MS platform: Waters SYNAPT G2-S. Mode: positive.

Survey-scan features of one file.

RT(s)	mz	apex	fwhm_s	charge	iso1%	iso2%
599	550.628	2.1e4	12	-	-	-
599	457.350	2.0e4	15	-	-	-
599	501.376	6.1e3	20	-	-	-
606	466.318	1.7e4	20	-	-	-
606	166.085	3.1e3	68	1	21	-
619	495.339	2.9e4	13	-	-	-
619	471.365	5.8e3	16	-	-	-
619	383.313	4.5e3	20	-	-	-
634	524.359	3.1e4	12	2	65	-
634	532.346	6.4e3	12	-	-	-
642	393.297	2.6e4	12	-	-	-
642	413.265	8.7e3	16	1	26	-
642	429.239	4.9e3	16	1	26	-
647	553.380	2.7e4	13	2	60	-
647	561.367	5.3e3	13	-	-	-
650	550.903	9.6e3	13	2	68	-
658	215.126	3.9e3	250	-	-	-
667	582.401	2.2e4	16	2	67	-
667	580.424	6.0e3	16	-	-	-
670	173.079	7.5e3	253	-	-	-
670	441.297	3.5e3	21	1	30	9
670	457.271	3.1e3	25	1	28	-
683	611.422	1.9e4	15	2	66	-
683	608.945	1.1e4	15	2	75	-
683	273.167	2.9e3	240	-	-	-
703	640.443	1.3e4	16	2	73	-
703	637.966	7.9e3	16	2	68	-
703	357.147	3.1e3	40	1	22	8
703	648.431	2.8e3	16	-	-	-
726	669.463	6.1e3	16	2	81	-
726	666.985	5.0e3	16	2	71	-
742	610.183	1.2e4	16	1	64	40
742	631.112	3.3e3	16	-	-	-
762	229.141	4.8e3	248	-	-	-
767	684.201	4.4e3	15	1	68	57
770	217.105	6.3e3	245	-	-	-
774	125.083	2.9e3	245	-	-	-
790	102.128	3.8e3	17	-	-	-
795	226.952	1.4e4	15	-	-	-
795	242.926	1.3e4	15	-	-	-
795	378.900	8.1e3	15	-	-	-
795	362.926	8.0e3	15	-	-	-
795	430.913	7.5e3	15	-	-	-
795	446.887	6.3e3	15	-	-	-
795	158.965	6.2e3	20	-	-	-
795	258.899	5.5e3	15	-	-	-
795	103.956	4.1e3	192	-	-	-
795	718.835	3.7e3	15	-	-	-
795	106.951	3.5e3	20	-	-	-
795	122.925	3.3e3	20	-	-	-
795	128.144	3.2e3	20	-	-	-
795	174.938	2.7e3	20	-	-	-
798	371.163	4.8e3	20	-	-	-
798	194.118	3.5e3	20	-	-	-
798	702.861	2.9e3	12	-	-	-
798	566.888	2.9e3	15	-	-	-
802	124.087	2.3e4	15	-	-	-
802	247.167	1.3e4	32	-	-	-
802	118.087	1.3e4	12	-	-	-
802	230.141	9.1e3	17	-	-	-
802	140.069	6.2e3	25	-	-	-
802	165.114	3.3e3	25	-	-	-
807	139.989	2.2e4	25	1	8	37
807	100.957	1.3e4	13	-	-	-
807	115.965	7.2e3	16	-	-	-
807	182.962	3.3e3	13	-	-	-
807	133.930	3.2e3	16	-	-	-
807	137.965	3.1e3	21	-	-	-
807	117.960	2.9e3	13	-	-	-
810	125.987	7.2e3	21	-	-	-
810	131.931	5.9e3	16	-	-	-
815	141.959	5.6e3	41	-	-	-
818	113.964	2.6e4	39	1	4	-
830	137.988	1.9e4	47	1	9	-
835	158.962	3.3e3	55	-	-	-
835	142.967	2.8e3	55	-	-	-
